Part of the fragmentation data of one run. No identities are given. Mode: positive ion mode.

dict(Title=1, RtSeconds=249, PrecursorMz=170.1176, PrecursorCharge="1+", ions={79.0545: 37, 81.0701: 13, 83.0857: 56, 86.0602: 11, 93.0699: 18, 97.1012: 100, 100.0757: 6, 100.1121: 13, 107.0855: 94, 109.1012: 11, 111.0804: 5, 124.1121: 52, 125.0961: 94, 135.0804: 44, 142.1227: 32, 152.1070: 13, 153.0910: 19, 170.1176: 75})

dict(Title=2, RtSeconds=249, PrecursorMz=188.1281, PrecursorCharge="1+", ions={79.0544: 7, 81.0700: 2, 83.0857: 10, 93.0700: 4, 97.1012: 25, 107.0856: 31, 109.1012: 3, 124.1121: 13, 125.0961: 36, 135.0804: 26, 142.1227: 19, 152.1071: 12, 153.0911: 20, 170.1176: 100, 171.1015: 3})

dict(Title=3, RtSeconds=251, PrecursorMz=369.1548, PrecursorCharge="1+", ions={189.0913: 48, 203.1069: 43, 215.1069: 42, 217.1220: 38, 245.1174: 54, 259.0956: 43, 259.1323: 48, 269.1170: 38, 273.1125: 40, 287.1274: 76, 305.1015: 57, 305.1384: 73, 315.1222: 43, 333.1335: 85, 351.1064: 49, 351.1461: 100, 352.1425: 43, 369.1512: 78})

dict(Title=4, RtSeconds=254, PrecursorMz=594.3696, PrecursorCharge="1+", ions={83.0493: 2, 87.0442: 13, 89.0598: 100, 99.0441: 3, 101.0598: 12, 131.0704: 4, 133.0859: 90, 145.0860: 13, 171.1014: 2, 177.1121: 24, 189.1120: 5, 195.1226: 4, 215.1276: 3, 221.1384: 3, 239.1492: 5, 283.1745: 3, 447.3453: 3, 577.3425: 10})

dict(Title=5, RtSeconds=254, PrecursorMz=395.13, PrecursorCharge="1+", ions={215.1069: 23, 229.1223: 22, 241.1222: 24, 243.1015: 26, 257.1172: 25, 271.1331: 26, 285.1118: 29, 303.1226: 26, 313.1068: 27, 313.1433: 30, 331.1178: 49, 331.1543: 32, 349.1302: 26, 359.1090: 24, 359.1525: 36, 377.1208: 42, 377.1683: 45, 395.1325: 100})

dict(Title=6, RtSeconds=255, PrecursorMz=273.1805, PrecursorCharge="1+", ions={96.0808: 56, 97.0649: 4, 100.0757: 11, 111.0441: 9, 114.0914: 100, 128.0706: 19, 129.0910: 43, 146.1176: 16, 178.1227: 15, 180.1384: 9, 206.1176: 52, 224.1283: 86, 228.1595: 40, 256.1542: 94, 273.1800: 19})

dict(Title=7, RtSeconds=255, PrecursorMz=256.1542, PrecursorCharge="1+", ions={96.0808: 61, 114.0549: 11, 114.0914: 100, 129.0912: 29, 154.0683: 10, 178.0863: 10, 178.1227: 15, 196.0963: 9, 206.1177: 44, 210.1129: 22, 221.0814: 8, 221.1175: 9, 224.1277: 35, 228.1597: 35, 238.1066: 17, 238.1447: 12, 238.1802: 7, 239.1472: 11})

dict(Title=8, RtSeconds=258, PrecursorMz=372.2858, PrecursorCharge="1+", ions={96.0808: 5, 114.0914: 33, 129.0910: 6, 146.1176: 13, 209.1650: 5, 227.1756: 9, 241.1913: 2, 242.1751: 37, 259.2014: 26, 291.1224: 2, 319.1175: 2, 322.2491: 2, 337.1279: 2, 340.2598: 2, 354.2751: 5, 355.1382: 1, 355.2596: 14, 372.2859: 100})

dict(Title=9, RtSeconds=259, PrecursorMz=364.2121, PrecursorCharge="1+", ions={82.0653: 51, 85.0288: 2, 94.0652: 6, 95.0492: 38, 100.0758: 4, 119.0856: 2, 136.1122: 12, 141.0546: 13, 148.1121: 4, 206.1542: 9, 224.1649: 4, 266.1838: 3, 300.1273: 2, 328.1189: 2, 346.1339: 6, 346.1674: 2, 346.2022: 21, 364.2128: 100})

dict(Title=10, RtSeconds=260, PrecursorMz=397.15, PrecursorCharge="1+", ions={215.1067: 35, 227.1066: 50, 245.1177: 47, 269.1168: 57, 271.1329: 37, 273.1122: 53, 287.1275: 69, 297.1116: 46, 305.1385: 42, 315.1223: 74, 315.1585: 43, 333.1338: 97, 343.1178: 55, 351.1447: 60, 361.1283: 99, 361.1664: 43, 379.1371: 100, 380.1385: 36})

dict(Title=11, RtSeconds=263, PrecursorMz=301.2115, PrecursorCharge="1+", ions={114.0914: 100, 132.1019: 5, 169.1336: 4, 170.1176: 4, 227.1755: 3, 228.1595: 13, 245.1859: 3, 269.1573: 6, 283.2011: 5, 301.2124: 12})

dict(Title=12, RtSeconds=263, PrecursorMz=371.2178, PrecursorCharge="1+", ions={100.1121: 14, 101.0597: 7, 126.0914: 21, 144.0657: 10, 156.0655: 14, 177.0909: 7, 215.1075: 7, 226.1443: 100, 243.1008: 7, 243.1704: 15, 245.1171: 7, 289.1066: 9, 289.1426: 7, 307.1175: 13, 335.1144: 7, 335.1512: 8, 353.1225: 8, 353.2061: 58})

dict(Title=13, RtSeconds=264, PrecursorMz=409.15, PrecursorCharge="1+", ions={157.1012: 18, 227.1068: 22, 239.1069: 23, 241.1228: 21, 255.1380: 19, 257.1172: 20, 271.1324: 22, 281.1165: 21, 285.1119: 25, 299.1274: 32, 317.1395: 19, 327.1229: 41, 345.1343: 47, 363.1440: 29, 373.1273: 36, 391.1370: 76, 391.1813: 19, 409.1485: 100})

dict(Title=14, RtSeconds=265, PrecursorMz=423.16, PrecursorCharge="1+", ions={109.0648: 22, 120.0808: 57, 223.0941: 29, 241.1220: 22, 265.1520: 61, 285.1117: 23, 299.1274: 22, 313.1425: 36, 341.1391: 42, 359.1118: 22, 359.1508: 36, 369.1333: 22, 377.1643: 28, 387.1457: 38, 391.1857: 43, 405.1166: 34, 405.1598: 53, 423.1644: 100})

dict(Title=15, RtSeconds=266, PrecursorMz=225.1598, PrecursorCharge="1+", ions={98.0965: 100, 100.0757: 10, 111.0441: 5, 128.0706: 13, 148.0249: 5, 169.0918: 2, 180.1384: 20, 208.1333: 36, 225.1602: 7})

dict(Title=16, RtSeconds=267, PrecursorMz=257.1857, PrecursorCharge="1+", ions={81.0701: 6, 98.0965: 100, 100.0757: 6, 111.0441: 5, 128.0706: 8, 130.1227: 3, 180.1383: 5, 208.1333: 20, 212.1645: 10, 222.1490: 5, 225.1599: 5, 240.1594: 16})

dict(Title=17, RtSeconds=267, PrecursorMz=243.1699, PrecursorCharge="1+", ions={81.0701: 9, 85.0648: 2, 98.0965: 32, 99.0804: 8, 100.0756: 5, 111.0441: 6, 114.0918: 2, 116.1070: 13, 128.0706: 8, 164.1434: 2, 179.1067: 2, 198.1489: 55, 208.1338: 3, 226.1440: 100, 243.1700: 9})

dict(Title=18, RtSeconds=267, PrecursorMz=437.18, ions={246.1489: 69, 257.1171: 46, 285.1123: 39, 299.1277: 48, 313.1431: 43, 327.1226: 53, 327.1590: 41, 337.1430: 40, 355.1165: 51, 355.1557: 64, 373.1247: 61, 373.1706: 58, 383.1498: 37, 391.1374: 45, 401.1238: 50, 401.1676: 52, 419.1358: 100, 419.1867: 53})

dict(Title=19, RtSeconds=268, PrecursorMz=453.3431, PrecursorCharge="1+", ions={96.0807: 13, 113.1073: 7, 114.0913: 36, 208.1807: 3, 209.1648: 43, 210.1489: 1, 226.1915: 12, 227.1755: 6, 228.1594: 11, 321.2643: 3, 322.2485: 41, 339.2755: 4, 340.2596: 6, 435.3330: 71, 453.3435: 100})

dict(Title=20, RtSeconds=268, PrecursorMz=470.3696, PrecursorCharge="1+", ions={96.0808: 6, 113.1073: 3, 114.0914: 16, 209.1648: 21, 226.1915: 6, 227.1756: 3, 228.1595: 6, 322.2486: 25, 339.2756: 2, 340.2597: 4, 435.3331: 49, 453.3436: 100})

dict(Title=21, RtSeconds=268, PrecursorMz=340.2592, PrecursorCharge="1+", ions={96.0809: 43, 113.1072: 16, 114.0914: 44, 120.0806: 13, 166.0865: 46, 209.1649: 64, 226.1917: 6, 227.1757: 38, 262.1060: 8, 276.1259: 9, 304.1576: 9, 305.1017: 8, 305.1379: 8, 322.1301: 15, 322.1673: 9, 322.2485: 63, 323.1504: 10, 340.2590: 100})

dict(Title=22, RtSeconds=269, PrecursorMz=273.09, ions={83.0492: 2, 114.1277: 2, 133.0646: 4, 157.1011: 2, 171.1170: 2, 175.0156: 100, 199.1119: 2, 217.0263: 93, 227.1064: 2, 227.1438: 3, 231.0782: 3, 255.1125: 4, 256.0971: 2, 273.0883: 52})

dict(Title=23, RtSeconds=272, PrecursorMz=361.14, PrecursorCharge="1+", ions={178.0863: 8, 185.1093: 5, 199.1229: 7, 200.0939: 9, 213.1024: 7, 227.1201: 13, 241.0970: 5, 255.1132: 43, 269.1535: 4, 273.1232: 100, 283.1075: 36, 297.1479: 5, 301.1176: 54, 315.1300: 11, 333.1437: 19, 343.1227: 15, 343.1597: 5, 361.1351: 47})

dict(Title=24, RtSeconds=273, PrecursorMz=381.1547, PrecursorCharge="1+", ions={157.1013: 24, 211.1119: 22, 215.1068: 25, 229.1221: 31, 243.1018: 23, 243.1372: 28, 253.1223: 23, 257.1172: 31, 271.1325: 33, 289.1432: 29, 299.1276: 46, 303.1229: 21, 317.1391: 57, 327.1227: 22, 335.1510: 25, 345.1341: 50, 363.1451: 75, 381.1536: 100})

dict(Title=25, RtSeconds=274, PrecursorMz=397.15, ions={227.1076: 47, 241.1230: 46, 259.1328: 43, 269.1172: 45, 271.1328: 44, 273.1118: 48, 287.1278: 77, 297.1118: 47, 305.1379: 48, 315.1223: 89, 315.1582: 46, 319.1180: 41, 333.1337: 99, 343.1546: 51, 351.1446: 52, 361.1282: 79, 361.1652: 56, 379.1364: 100})

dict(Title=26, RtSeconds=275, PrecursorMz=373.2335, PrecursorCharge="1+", ions={83.0857: 3, 100.0758: 3, 100.1121: 16, 111.0441: 8, 114.0914: 57, 128.0706: 11, 140.0707: 6, 182.1541: 29, 192.1375: 2, 209.1647: 3, 210.1490: 100, 227.1756: 7, 228.1597: 23, 242.1388: 8, 245.1860: 5, 337.2119: 33, 355.2232: 27, 373.2321: 17})

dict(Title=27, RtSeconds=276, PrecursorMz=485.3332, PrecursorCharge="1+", ions={100.1121: 19, 111.0442: 11, 114.0914: 91, 128.0706: 13, 182.1540: 21, 209.1651: 19, 210.1490: 100, 227.1757: 16, 228.1593: 14, 244.2020: 22, 337.2121: 33, 341.2433: 10, 354.2387: 21, 355.2231: 15, 358.2704: 18, 467.3221: 16, 468.3068: 23, 485.3334: 78})

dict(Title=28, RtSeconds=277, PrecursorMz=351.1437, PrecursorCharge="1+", ions={145.1011: 14, 171.1166: 16, 199.1116: 18, 213.1276: 15, 217.1226: 16, 227.1069: 20, 241.1223: 26, 245.1158: 16, 259.1326: 22, 269.1169: 21, 287.1276: 37, 287.1639: 15, 305.1385: 29, 315.1230: 24, 315.1583: 17, 333.1354: 51, 333.1715: 16, 351.1438: 100})

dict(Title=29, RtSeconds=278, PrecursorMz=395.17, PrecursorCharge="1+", ions={215.1072: 24, 227.1067: 21, 229.1222: 22, 243.1381: 21, 271.1314: 21, 285.1122: 30, 285.1480: 24, 303.1221: 21, 313.1065: 22, 313.1431: 38, 331.1173: 37, 331.1546: 37, 341.1391: 24, 349.1293: 30, 359.1496: 44, 377.1233: 32, 377.1611: 53, 395.1698: 100})

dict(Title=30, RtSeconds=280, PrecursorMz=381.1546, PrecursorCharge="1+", ions={201.0905: 23, 215.1069: 27, 229.1223: 35, 243.1008: 22, 243.1379: 29, 257.1169: 33, 271.1324: 38, 275.1276: 21, 289.1436: 26, 299.1272: 43, 303.1233: 22, 317.1382: 63, 327.1222: 27, 335.1488: 29, 345.1334: 61, 345.1718: 22, 363.1454: 73, 381.1528: 100})

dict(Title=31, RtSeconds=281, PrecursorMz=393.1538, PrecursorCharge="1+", ions={157.1012: 11, 199.1120: 11, 227.1067: 11, 229.1235: 10, 241.1219: 16, 255.1378: 11, 269.1173: 13, 283.1328: 21, 287.1274: 14, 301.1427: 14, 311.1274: 20, 315.1239: 12, 329.1382: 30, 347.1515: 21, 357.1342: 24, 357.1710: 11, 375.1441: 43, 393.1538: 100})

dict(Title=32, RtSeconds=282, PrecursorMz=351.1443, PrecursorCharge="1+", ions={157.1011: 22, 171.1166: 25, 173.0961: 19, 217.1223: 19, 227.1074: 19, 241.1225: 34, 243.1375: 20, 245.1169: 25, 259.1319: 23, 269.1176: 26, 287.1277: 53, 287.1637: 22, 305.1389: 32, 315.1225: 33, 315.1591: 24, 333.1348: 59, 333.1710: 21, 351.1445: 100})

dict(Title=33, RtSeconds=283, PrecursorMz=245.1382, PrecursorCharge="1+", ions={83.0493: 22, 85.0286: 4, 95.0856: 6, 101.0598: 43, 105.0699: 2, 111.0441: 100, 123.0806: 4, 129.0546: 37, 141.0909: 3, 147.0653: 9, 157.1016: 3, 169.0862: 19, 171.1172: 3, 185.1331: 3, 187.0965: 26, 199.1108: 3, 227.1288: 3, 245.1392: 66})

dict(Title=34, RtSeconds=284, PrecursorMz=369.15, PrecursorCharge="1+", ions={157.1012: 36, 161.0965: 36, 171.1174: 35, 173.0963: 37, 191.1070: 37, 199.1119: 42, 203.1060: 37, 217.1221: 46, 241.1225: 42, 245.1175: 41, 259.1326: 52, 273.1123: 41, 287.1273: 88, 305.1361: 85, 315.1221: 46, 333.1328: 100, 351.1453: 94, 369.1460: 56})

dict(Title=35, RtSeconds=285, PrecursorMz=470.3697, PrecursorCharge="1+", ions={100.1120: 15, 182.1538: 4, 209.1648: 21, 210.1488: 17, 226.1915: 7, 326.2797: 4, 336.2278: 8, 435.3329: 27, 453.3435: 100})

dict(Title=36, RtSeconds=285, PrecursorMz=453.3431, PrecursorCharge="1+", ions={83.0856: 2, 100.1121: 26, 111.0439: 2, 127.0865: 1, 128.0706: 2, 139.0865: 3, 182.1539: 8, 209.1648: 29, 210.1488: 26, 226.1915: 10, 227.1755: 2, 228.1594: 2, 326.2798: 5, 335.2439: 2, 336.2277: 10, 417.3224: 2, 435.3330: 34, 453.3435: 100})

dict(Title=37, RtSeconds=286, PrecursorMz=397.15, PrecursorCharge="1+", ions={227.1072: 48, 241.1230: 52, 245.1165: 39, 259.1310: 43, 269.1174: 50, 287.1274: 70, 297.1114: 39, 297.1483: 40, 305.1380: 38, 315.1222: 91, 315.1584: 49, 319.1176: 39, 333.1325: 100, 333.1703: 42, 361.1263: 75, 361.1667: 43, 379.1340: 88, 379.1773: 44})

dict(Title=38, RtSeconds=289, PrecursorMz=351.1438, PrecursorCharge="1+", ions={171.1173: 16, 187.1120: 15, 199.1120: 19, 213.1280: 17, 217.1217: 16, 227.1075: 20, 241.1222: 23, 243.1382: 16, 245.1167: 17, 259.1330: 22, 269.1170: 24, 287.1281: 37, 305.1391: 32, 315.1221: 29, 315.1588: 19, 333.1345: 45, 333.1726: 19, 351.1436: 100})

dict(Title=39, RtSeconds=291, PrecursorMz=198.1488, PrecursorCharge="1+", ions={85.0649: 5, 88.1122: 11, 111.0441: 2, 152.1435: 5, 170.1540: 100, 180.1383: 2, 198.1488: 23})

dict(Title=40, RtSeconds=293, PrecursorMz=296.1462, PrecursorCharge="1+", ions={128.0704: 2, 161.0961: 4, 204.1028: 2, 206.1122: 8, 232.1005: 2, 233.1171: 2, 234.1068: 21, 250.1093: 2, 250.1436: 2, 251.1335: 6, 261.1123: 2, 264.1230: 2, 278.1059: 2, 278.1401: 6, 278.1758: 2, 278.2092: 3, 279.1219: 2, 296.1465: 100})

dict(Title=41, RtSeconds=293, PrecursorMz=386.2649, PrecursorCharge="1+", ions={100.1121: 17, 111.0441: 9, 128.0706: 12, 182.1539: 23, 210.1490: 100, 227.1757: 10, 228.1595: 12, 242.1751: 32, 259.2015: 15, 287.1273: 8, 305.1377: 11, 333.1329: 14, 337.2122: 26, 351.1438: 19, 354.2388: 9, 369.1548: 10, 369.2382: 30, 386.2669: 19})

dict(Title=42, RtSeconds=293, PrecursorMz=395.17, ions={197.1330: 22, 215.1071: 23, 229.1220: 27, 243.1386: 22, 257.1172: 25, 267.1381: 26, 271.1311: 24, 285.1116: 24, 285.1477: 38, 313.1425: 35, 331.1169: 30, 331.1544: 43, 341.1383: 25, 349.1279: 29, 359.1494: 50, 377.1212: 37, 377.1611: 68, 395.1690: 100})

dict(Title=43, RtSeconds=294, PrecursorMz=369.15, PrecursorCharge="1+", ions={145.1009: 42, 171.1169: 41, 187.1114: 37, 199.1120: 50, 217.1221: 47, 227.1079: 37, 241.1223: 37, 245.1169: 48, 259.1326: 71, 287.1276: 83, 291.1231: 38, 305.1376: 100, 315.1222: 51, 315.1589: 37, 333.1335: 88, 333.1701: 36, 351.1440: 94, 369.1503: 74})

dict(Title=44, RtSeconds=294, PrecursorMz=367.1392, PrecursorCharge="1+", ions={157.1013: 39, 187.1116: 39, 215.1073: 53, 229.1213: 47, 243.1383: 39, 257.1169: 55, 257.1534: 38, 275.1274: 57, 285.1116: 46, 285.1478: 55, 303.1222: 90, 303.1583: 55, 321.1333: 56, 331.1173: 66, 331.1545: 66, 349.1285: 91, 349.1662: 65, 367.1367: 100})

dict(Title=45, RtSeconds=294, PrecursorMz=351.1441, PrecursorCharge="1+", ions={157.1013: 22, 171.1172: 25, 199.1118: 24, 213.1270: 22, 217.1224: 24, 227.1065: 26, 241.1224: 27, 259.1328: 35, 269.1191: 24, 269.1512: 24, 287.1276: 54, 287.1637: 28, 305.1381: 38, 315.1223: 35, 315.1589: 29, 333.1340: 56, 333.1719: 23, 351.1437: 100})

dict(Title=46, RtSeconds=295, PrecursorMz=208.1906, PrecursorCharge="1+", ions={84.9598: 100, 102.9703: 10, 121.0648: 16, 125.9862: 26, 138.0915: 7, 143.9968: 33, 148.0760: 4, 149.0596: 9, 162.0069: 2, 190.0867: 4})

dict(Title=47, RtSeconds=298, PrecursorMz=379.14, ions={199.1111: 15, 227.1068: 17, 241.1222: 20, 255.1374: 21, 269.1171: 25, 269.1531: 15, 287.1276: 23, 297.1479: 23, 301.1429: 18, 315.1223: 30, 315.1588: 41, 333.1330: 28, 333.1707: 20, 343.1175: 20, 343.1550: 29, 361.1284: 40, 361.1667: 45, 379.1362: 100})

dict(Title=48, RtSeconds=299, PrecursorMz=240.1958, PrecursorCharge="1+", ions={86.0602: 12, 87.0442: 24, 98.0601: 7, 102.0551: 3, 104.0707: 100, 116.0706: 10, 170.1177: 12, 172.1333: 52, 194.1540: 3, 223.1323: 4, 240.1958: 77})

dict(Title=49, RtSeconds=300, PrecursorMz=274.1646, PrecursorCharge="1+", ions={96.0808: 35, 97.0647: 3, 111.0441: 3, 114.0914: 100, 129.0910: 23, 146.1177: 6, 178.1227: 9, 180.1385: 6, 206.1177: 33, 211.1329: 4, 224.1284: 50, 228.1596: 23, 239.1283: 3, 242.1391: 3, 256.1542: 39, 274.1606: 4})

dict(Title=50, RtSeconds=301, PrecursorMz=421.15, ions={157.1014: 8, 161.0962: 9, 225.1276: 9, 227.1074: 9, 297.1483: 12, 311.1276: 13, 329.1375: 9, 339.1234: 10, 339.1596: 14, 357.1308: 14, 357.1747: 11, 375.1401: 11, 375.1852: 10, 385.1278: 9, 385.1701: 13, 403.1295: 22, 403.1857: 23, 421.1467: 100})

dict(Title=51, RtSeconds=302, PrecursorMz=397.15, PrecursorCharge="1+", ions={227.1069: 56, 229.1224: 53, 241.1236: 48, 245.1165: 48, 259.1330: 54, 273.1118: 60, 287.1273: 84, 315.1219: 82, 315.1588: 83, 333.1329: 100, 333.1696: 51, 343.1546: 65, 351.1450: 50, 361.1262: 71, 361.1660: 62, 379.1330: 86, 379.1820: 70, 397.1457: 91})

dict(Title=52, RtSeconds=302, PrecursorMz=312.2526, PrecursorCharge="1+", ions={109.1014: 2, 138.1278: 4, 142.1227: 4, 168.1384: 20, 186.1490: 100, 276.2319: 56, 277.1428: 2, 294.1342: 4, 294.2422: 47, 295.1535: 2, 312.2523: 23})

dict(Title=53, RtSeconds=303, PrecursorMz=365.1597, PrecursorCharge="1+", ions={145.1015: 15, 171.1167: 18, 187.1118: 15, 213.1268: 17, 227.1068: 20, 229.1224: 16, 241.1221: 21, 255.1378: 28, 259.1328: 20, 273.1481: 22, 283.1323: 31, 301.1086: 15, 301.1430: 44, 319.1552: 27, 329.1383: 36, 347.1119: 25, 347.1499: 58, 365.1585: 100})

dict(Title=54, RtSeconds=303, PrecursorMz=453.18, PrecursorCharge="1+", ions={83.0493: 43, 109.0647: 43, 135.0803: 42, 161.0965: 43, 175.0753: 42, 241.1219: 44, 269.1162: 41, 283.1323: 46, 311.1273: 46, 325.1424: 54, 329.1384: 50, 343.1545: 53, 371.1486: 100, 389.1620: 74, 399.1440: 47, 417.1550: 58, 435.1636: 93, 447.3484: 51})

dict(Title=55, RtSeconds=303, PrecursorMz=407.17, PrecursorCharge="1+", ions={171.1155: 11, 209.1327: 12, 215.1075: 10, 255.1381: 13, 279.1375: 10, 283.1325: 13, 297.1480: 16, 301.1430: 12, 315.1549: 10, 325.1428: 17, 343.1175: 11, 343.1549: 22, 361.1290: 10, 361.1656: 15, 371.1490: 16, 389.1206: 11, 389.1598: 36, 407.1696: 100})

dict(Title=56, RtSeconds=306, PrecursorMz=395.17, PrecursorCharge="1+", ions={225.1278: 23, 229.1220: 24, 243.1378: 26, 267.1376: 23, 271.1325: 32, 285.1123: 20, 285.1478: 36, 313.1429: 43, 317.1389: 26, 331.1172: 21, 331.1539: 57, 341.1382: 24, 349.1268: 21, 349.1654: 24, 359.1493: 45, 377.1217: 24, 377.1605: 60, 395.1685: 100})

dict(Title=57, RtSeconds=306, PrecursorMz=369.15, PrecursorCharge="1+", ions={107.0858: 34, 135.0804: 33, 173.0968: 34, 203.1068: 42, 217.1225: 35, 231.1379: 37, 241.1222: 34, 245.1170: 49, 259.1327: 54, 287.1275: 78, 291.1221: 37, 305.1376: 100, 315.1586: 33, 323.1498: 35, 333.1324: 88, 333.1696: 44, 351.1440: 79, 369.1501: 65})

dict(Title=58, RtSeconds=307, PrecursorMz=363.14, ions={157.1014: 12, 183.1169: 12, 197.1319: 12, 211.1124: 12, 215.1070: 12, 229.1215: 12, 253.1217: 13, 257.1157: 12, 271.1323: 15, 281.1536: 12, 299.1282: 23, 299.1638: 16, 317.1394: 20, 317.1755: 14, 327.1592: 18, 345.1349: 31, 345.1714: 26, 363.1425: 100})

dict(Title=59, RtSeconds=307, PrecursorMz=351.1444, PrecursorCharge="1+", ions={157.1015: 18, 171.1167: 18, 199.1119: 17, 213.1270: 21, 217.1219: 16, 241.1219: 19, 245.1164: 18, 259.1326: 26, 269.1176: 15, 269.1522: 16, 287.1277: 33, 287.1639: 19, 305.1381: 27, 315.1220: 24, 315.1589: 21, 333.1329: 45, 333.1710: 25, 351.1423: 100})

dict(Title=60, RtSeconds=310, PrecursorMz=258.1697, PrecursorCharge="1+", ions={81.0701: 10, 98.0965: 100, 111.0441: 5, 130.1227: 11, 180.1383: 4, 208.1332: 14, 212.1645: 13, 222.1491: 5, 223.1332: 4, 226.1441: 6, 240.1595: 17, 241.1431: 2})

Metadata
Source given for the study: environmental samples
Acquired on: Q Exactive
Study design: Non-targeted LC-MS/MS of dissolved organic matter extracted from coral reef seawater collected during a cruise across several reef sites. The design compares reef water samples from different sites, with system blanks as controls.
Setting: coral reef
Extract: PPL solid phase extraction
Material: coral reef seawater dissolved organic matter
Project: Coral Reef DOM - HRAMP
